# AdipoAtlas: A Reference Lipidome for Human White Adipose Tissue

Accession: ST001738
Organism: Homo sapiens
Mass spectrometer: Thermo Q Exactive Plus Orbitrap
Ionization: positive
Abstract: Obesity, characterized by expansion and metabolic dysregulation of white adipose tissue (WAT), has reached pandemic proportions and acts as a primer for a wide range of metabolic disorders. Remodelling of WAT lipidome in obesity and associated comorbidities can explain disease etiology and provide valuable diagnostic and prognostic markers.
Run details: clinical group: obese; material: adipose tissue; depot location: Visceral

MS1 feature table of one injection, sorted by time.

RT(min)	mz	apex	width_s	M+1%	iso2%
29.90	158.027	5.9e6	11	-	-
29.90	100.076	4.9e6	3	-	-
29.90	141.000	2.3e6	7	-	-
29.90	214.084	6.7e5	15	-	-
29.92	100.076	5.3e6	2	10	-
29.92	149.023	5.2e5	19	-	-
29.95	100.076	5.5e6	2	9	-
29.95	103.956	2.0e6	3	-	-
29.95	105.954	8.3e5	3	3	-
29.96	118.065	2.0e6	8	-	-
29.97	100.076	5.4e6	2	10	-
30.01	141.000	2.2e6	5	-	-
30.01	103.956	1.9e6	2	-	-
30.01	125.986	1.7e6	6	-	-
30.05	118.065	2.0e6	8	-	-
30.05	103.956	2.0e6	9	-	-
30.07	171.149	5.6e5	45	-	-
30.13	125.986	1.7e6	17	-	-
30.13	105.954	8.9e5	10	-	-
30.15	214.084	5.9e5	11	-	-
30.15	226.951	5.7e5	51	-	-
30.16	149.023	5.3e5	16	-	-
30.18	103.956	1.9e6	3	-	-
30.19	118.065	2.0e6	6	-	-
30.19	105.954	8.1e5	4	-	-
30.19	123.965	5.5e5	8	-	-
30.22	100.076	5.1e6	2	-	-
30.24	103.956	1.9e6	3	-	-
30.25	100.076	5.1e6	2	-	-
30.27	101.080	4.8e5	8	-	-
30.28	103.956	1.9e6	6	-	-
30.29	118.065	2.1e6	15	-	-
30.34	114.092	8.1e5	25	-	-
30.35	100.076	5.6e6	7	-	-
30.37	105.954	7.7e5	7	-	-
30.37	214.084	7.0e5	18	-	-
30.38	123.965	5.3e5	19	-	-
30.39	100.076	5.3e6	3	-	-
30.39	199.189	1.3e6	3	-	-
30.41	125.986	1.7e6	17	-	-
30.41	101.080	5.0e5	13	-	-
30.45	103.956	1.8e6	7	-	-
30.46	141.000	2.4e6	4	-	-
30.46	214.095	5.8e5	16	10	-
30.47	105.954	7.2e5	3	-	-
30.47	214.084	7.0e5	11	-	-
30.47	215.089	6.2e5	13	-	-
30.49	100.076	5.7e6	8	-	-
30.50	102.092	1.7e6	25	-	-
30.50	149.023	5.2e5	16	-	-
30.51	199.189	1.2e6	3	-	-
30.53	158.027	5.7e6	4	-	-
30.53	141.000	2.2e6	6	-	-
30.53	118.065	2.0e6	6	-	-
30.53	103.956	1.7e6	2	-	-
30.54	121.966	1.0e6	19	-	-
30.55	100.076	5.5e6	17	-	-
30.55	167.013	1.1e6	7	-	-
30.55	114.092	7.9e5	6	-	-
30.56	105.954	7.3e5	4	-	-
30.57	103.956	1.6e6	3	-	-
30.58	105.954	6.8e5	4	-	-
30.61	103.956	1.6e6	3	-	-
30.62	158.027	5.6e6	3	-	-
30.62	214.095	5.2e5	16	-	-
30.63	199.189	1.3e6	3	-	-
30.64	214.084	5.4e5	8	-	-
30.66	100.076	4.9e6	3	11	-
30.66	141.000	2.4e6	5	-	-
30.66	214.085	6.0e5	4	-	-
30.72	214.084	5.4e5	5	-	-
30.72	171.149	5.0e5	10	-	-
30.74	149.023	5.4e5	14	-	-
30.76	167.013	1.1e6	10	-	-
30.78	141.000	2.7e6	4	-	-
30.78	212.074	1.3e6	184	-	-
30.78	214.084	6.1e5	6	-	-
30.78	118.065	2.0e6	20	-	-
30.78	103.956	1.7e6	10	-	-
30.78	214.095	6.0e5	18	-	-
30.82	141.000	2.3e6	3	-	-
30.83	226.951	6.0e5	16	-	-
30.84	103.956	1.6e6	5	-	-
30.86	167.013	1.2e6	6	-	-
30.88	171.149	5.0e5	2	-	-
30.89	100.076	5.2e6	2	10	1
30.90	105.954	7.6e5	17	-	-
30.90	214.084	6.7e5	9	-	-
30.90	103.956	1.7e6	2	-	-
30.90	121.966	9.4e5	10	-	-
30.91	215.089	6.4e5	44	-	-
30.95	118.065	2.0e6	6	-	-
30.97	177.055	4.8e5	49	-	-
30.98	226.951	5.3e5	4	-	-
30.99	103.956	1.6e6	13	-	-
31.00	100.076	5.3e6	6	-	-
31.00	214.085	6.1e5	15	-	-
31.03	141.000	2.3e6	7	-	-
31.03	105.954	7.1e5	7	-	-
31.03	171.149	5.2e5	25	-	-
31.04	226.951	5.5e5	15	-	-
31.07	214.095	5.0e5	19	-	-
31.08	100.076	5.9e6	7	-	-
31.10	158.027	5.6e6	3	-	-
31.10	105.954	7.5e5	5	-	-
31.13	118.065	2.0e6	14	-	-
31.14	158.027	5.8e6	5	-	-
31.14	214.084	5.5e5	7	-	-
31.16	103.956	1.6e6	5	-	-
31.16	105.954	7.0e5	6	-	-
31.16	214.095	6.0e5	22	-	-
31.20	141.000	2.2e6	4	-	-
31.22	199.189	1.3e6	3	-	-
31.22	146.980	5.7e6	2	-	-
31.22	125.986	1.7e6	42	-	-
31.25	102.092	2.0e6	79	-	-
31.28	226.951	5.2e5	6	-	-
31.29	103.956	1.6e6	11	-	-
31.29	214.084	7.1e5	19	-	-
31.29	105.954	6.7e5	4	-	-
31.31	149.023	5.5e5	42	-	-
31.32	100.076	5.6e6	6	8	-
31.34	158.027	5.8e6	6	7	5
31.34	141.000	2.4e6	7	-	-
31.35	105.954	7.0e5	5	-	-
31.36	216.085	4.4e6	148	12	-
31.36	141.000	2.4e6	3	-	-
31.36	121.966	9.6e5	46	-	-
31.36	214.085	6.2e5	12	-	-
31.39	171.149	5.1e5	7	-	-
31.41	146.980	5.7e6	6	-	-
31.41	105.954	7.0e5	7	-	-
31.42	118.065	2.1e6	11	-	-
31.43	141.000	2.5e6	6	-	-
31.46	158.027	5.3e6	4	7	-
31.47	100.076	5.3e6	4	-	-
31.48	146.980	5.6e6	4	-	-
31.49	103.956	1.5e6	10	-	-
31.50	100.076	5.1e6	5	-	-
31.53	171.149	5.5e5	15	-	-
31.53	214.085	5.1e5	4	-	-
31.54	105.954	6.3e5	5	-	-
31.55	125.986	1.7e6	25	-	-
31.57	141.000	2.3e6	6	-	-
31.59	167.013	1.2e6	50	-	-
31.61	100.076	5.6e6	5	-	-
31.62	105.954	6.4e5	4	-	-
31.63	118.065	2.1e6	6	-	-
31.65	226.951	5.4e5	20	-	-
31.65	164.921	4.8e5	58	-	-
31.66	103.956	1.5e6	10	-	-
31.67	288.922	7.9e5	132	-	-
31.67	105.954	6.6e5	5	-	-
31.68	158.027	5.5e6	3	-	-
31.70	146.980	5.4e6	4	-	-
31.71	100.076	5.1e6	3	10	-
31.72	171.149	4.8e5	4	-	-
31.73	158.027	5.8e6	3	-	-
31.73	226.951	5.4e5	9	-	-
31.74	125.986	1.7e6	17	-	-
31.75	217.089	5.2e5	43	-	-
31.76	214.084	6.1e5	23	-	-
31.77	146.980	5.4e6	5	-	-
31.77	105.954	6.7e5	16	-	-
31.78	100.076	5.3e6	3	-	-
31.78	103.956	1.5e6	6	-	-
31.79	158.027	5.8e6	2	-	-
31.79	118.065	2.0e6	9	-	-
31.81	149.023	5.2e5	6	-	-
31.86	158.027	5.6e6	6	8	5
31.86	141.000	2.3e6	16	-	-
31.87	214.085	5.6e5	5	-	-
31.89	101.080	5.9e5	6	-	-
31.93	100.076	5.3e6	4	-	-
31.93	103.956	1.4e6	5	-	-
31.93	149.023	5.4e5	8	-	-
31.93	146.980	5.5e6	10	-	-
31.96	100.076	5.8e6	5	9	-
31.98	118.065	2.0e6	11	-	-
31.99	121.966	8.6e5	82	-	-
31.99	114.092	8.6e5	95	-	-
32.00	100.076	5.1e6	2	-	-
32.01	214.084	6.2e5	9	-	-
32.02	141.000	2.3e6	8	-	-
32.02	118.065	1.9e6	4	-	-
32.02	214.095	6.0e5	53	-	-
32.05	100.076	5.8e6	9	8	-
32.05	146.980	5.4e6	5	-	-
32.05	105.954	6.5e5	9	-	-
32.05	103.956	1.4e6	6	-	-
32.05	214.084	6.6e5	7	-	-
32.07	125.986	1.6e6	6	-	-
32.08	226.951	5.5e5	13	-	-
32.11	171.149	5.6e5	29	-	-
32.11	101.079	4.9e5	9	-	-
32.12	102.092	1.5e6	2	-	-
32.13	141.000	2.4e6	6	-	-
32.13	118.065	2.0e6	12	-	-
32.13	214.084	6.2e5	5	-	-
32.13	149.023	5.4e5	22	-	-
32.14	103.956	1.5e6	4	-	-
32.15	102.092	2.1e6	11	-	-
32.18	210.058	7.8e5	168	-	-
32.18	214.085	4.9e5	9	-	-
32.19	146.980	5.3e6	8	-	-
32.19	114.092	7.7e5	3	-	-
32.21	103.956	1.6e6	3	-	-
32.23	100.076	5.7e6	7	9	-
32.23	114.092	8.4e5	5	-	-
32.28	105.954	6.4e5	8	-	-
32.29	125.986	1.6e6	19	-	-
32.29	103.956	1.4e6	11	-	-
32.31	100.076	5.6e6	5	-	-
32.31	146.980	5.2e6	4	-	-
32.35	171.149	5.4e5	20	-	-
32.36	226.951	5.4e5	9	-	-
32.37	102.092	2.0e6	11	-	-
32.37	164.921	4.7e5	25	-	-
32.38	146.980	4.5e6	2	-	-
32.38	118.065	2.0e6	10	-	-
32.38	214.095	6.4e5	29	-	-
32.39	216.085	4.4e6	78	-	-
32.39	141.000	2.4e6	4	-	-
32.40	212.074	1.3e6	82	-	-
32.40	215.089	7.0e5	62	-	-
32.41	100.076	5.2e6	3	9	-
32.41	214.084	6.7e5	20	-	-
32.43	146.980	5.3e6	7	-	-
32.45	100.076	5.4e6	2	-	-
32.45	103.956	1.4e6	4	-	-
32.46	105.954	6.9e5	6	-	-
32.46	177.055	4.9e5	39	-	-
32.47	158.027	5.9e6	6	-	-
32.48	100.076	5.3e6	3	-	-
32.50	141.000	2.3e6	4	-	-
32.50	214.084	6.8e5	8	-	-
32.51	118.065	1.9e6	2	-	-
32.52	100.076	5.4e6	3	9	-
32.52	102.092	1.7e6	9	-	-
32.54	141.000	2.3e6	3	-	-
32.54	105.954	6.4e5	5	-	-
32.55	118.065	2.0e6	7	-	-
32.56	288.922	7.4e5	5	-	-
32.56	149.023	5.0e5	11	-	-
32.56	100.076	5.6e6	6	-	-
32.58	141.000	2.1e6	2	-	-
32.59	149.023	5.8e5	16	-	-
32.59	226.951	5.8e5	11	-	-
32.60	214.084	6.8e5	3	-	-
32.61	141.000	2.3e6	3	-	-
32.61	105.954	6.1e5	8	-	-
32.61	171.149	5.3e5	6	-	-
32.63	100.076	5.2e6	4	-	-
32.63	125.986	1.6e6	9	-	-
32.64	146.980	5.0e6	13	-	-
32.64	226.951	5.5e5	9	-	-
32.65	158.027	5.7e6	3	-	-
32.65	214.095	6.0e5	10	-	-
32.65	214.084	5.3e5	7	-	-
32.69	141.000	2.3e6	4	-	-
32.70	158.027	5.5e6	7	-	-
32.71	105.954	6.0e5	5	-	-
32.75	141.000	2.3e6	7	-	-
32.75	214.084	6.1e5	7	-	-
32.76	214.095	5.7e5	16	-	-
32.79	214.085	6.5e5	5	-	-
32.81	125.986	1.6e6	11	-	-
32.81	105.954	5.8e5	4	-	-
32.82	100.076	5.5e6	3	9	-
32.83	100.076	5.2e6	3	10	-
32.83	171.149	5.1e5	15	-	-
32.84	226.951	5.4e5	6	-	-
32.85	146.980	4.9e6	5	-	-
32.87	118.065	1.9e6	6	-	-
32.88	125.986	1.7e6	3	-	-
32.89	149.023	5.3e5	4	-	-
32.91	100.076	5.7e6	10	8	-
32.92	146.980	5.1e6	6	5	-
32.94	103.956	1.4e6	10	-	-
32.94	226.951	5.9e5	9	-	-
32.97	141.000	2.5e6	17	-	-
33.01	146.980	4.6e6	2	-	-
33.03	214.095	6.7e5	30	-	-
33.04	118.065	2.0e6	7	-	-
33.04	105.954	6.7e5	22	-	-
33.07	125.986	1.6e6	17	-	-
33.07	146.980	4.1e6	2	-	-
33.11	103.956	1.3e6	3	-	-
33.11	149.023	5.4e5	13	-	-
33.14	100.076	5.4e6	4	-	-
33.14	118.065	2.0e6	7	-	-
33.14	146.980	5.0e6	8	-	-
33.14	177.055	4.9e5	56	-	-
33.15	103.956	1.3e6	13	-	-
33.17	100.076	5.5e6	3	8	1
33.18	114.092	8.4e5	67	-	-
33.23	141.000	2.4e6	7	-	-
33.23	118.065	1.9e6	5	-	-
33.24	214.084	6.1e5	21	-	-
33.25	105.954	5.6e5	6	-	-
33.25	171.149	5.1e5	5	-	-
33.26	100.076	5.3e6	4	9	-
33.28	146.980	4.9e6	5	-	-
33.28	226.951	5.6e5	18	-	-
33.33	146.980	5.1e6	6	-	-
33.33	121.966	8.0e5	17	-	-
33.34	214.084	6.2e5	13	-	-
33.34	217.089	5.3e5	31	5	-
33.36	102.092	2.2e6	44	-	-
33.37	167.013	1.2e6	79	-	-
33.37	171.149	5.3e5	14	-	-
33.42	118.065	2.0e6	5	-	-
33.42	103.956	1.3e6	5	-	-
33.42	105.954	5.9e5	11	-	-
33.43	146.980	4.7e6	5	-	-
33.46	214.084	6.4e5	9	-	-
33.51	118.065	2.0e6	7	-	-
33.51	214.095	5.0e5	8	-	-
33.52	158.027	5.6e6	5	-	-
33.52	100.076	5.1e6	2	-	-
33.55	102.092	1.8e6	36	-	-
33.56	100.076	5.5e6	4	-	-
33.56	167.013	1.0e6	6	-	-
33.59	100.076	5.1e6	3	-	-
33.59	226.951	5.2e5	3	-	-
33.59	105.954	6.2e5	15	-	-
33.63	149.023	5.9e5	25	-	-
33.65	118.065	1.9e6	5	-	-
33.65	103.956	1.3e6	8	-	-
33.66	214.095	5.9e5	12	-	-
33.66	101.080	4.8e5	5	-	-
33.69	146.980	4.9e6	7	-	-
33.69	114.092	8.4e5	3	-	-
33.72	118.065	2.0e6	13	-	-
33.72	214.085	6.5e5	21	-	-
33.73	216.085	4.0e6	12	-	-
33.73	141.000	2.4e6	16	-	-
33.73	125.986	1.6e6	10	-	-
33.74	100.076	5.1e6	2	-	-
33.74	171.149	5.2e5	7	-	-
33.75	114.092	7.2e5	4	-	-
33.76	215.089	6.3e5	66	-	-
33.77	214.085	6.2e5	15	-	-
33.78	146.980	4.7e6	4	-	-
33.78	141.000	2.4e6	3	-	-
33.78	217.089	5.2e5	6	-	-
33.82	171.149	5.0e5	8	-	-
33.84	149.023	6.3e5	13	-	-
33.85	100.076	5.3e6	3	10	-
33.86	125.986	1.6e6	5	-	-
33.86	114.092	7.5e5	11	-	-
33.89	146.980	4.5e6	3	-	-
33.91	118.065	1.9e6	3	-	-
33.91	125.986	1.7e6	3	-	-
33.93	118.065	2.0e6	3	-	-
33.94	158.027	5.5e6	3	-	-
33.94	212.074	1.3e6	20	-	-
33.96	146.980	4.7e6	2	-	-
33.96	214.095	5.9e5	20	-	-
33.97	105.954	5.2e5	2	-	-
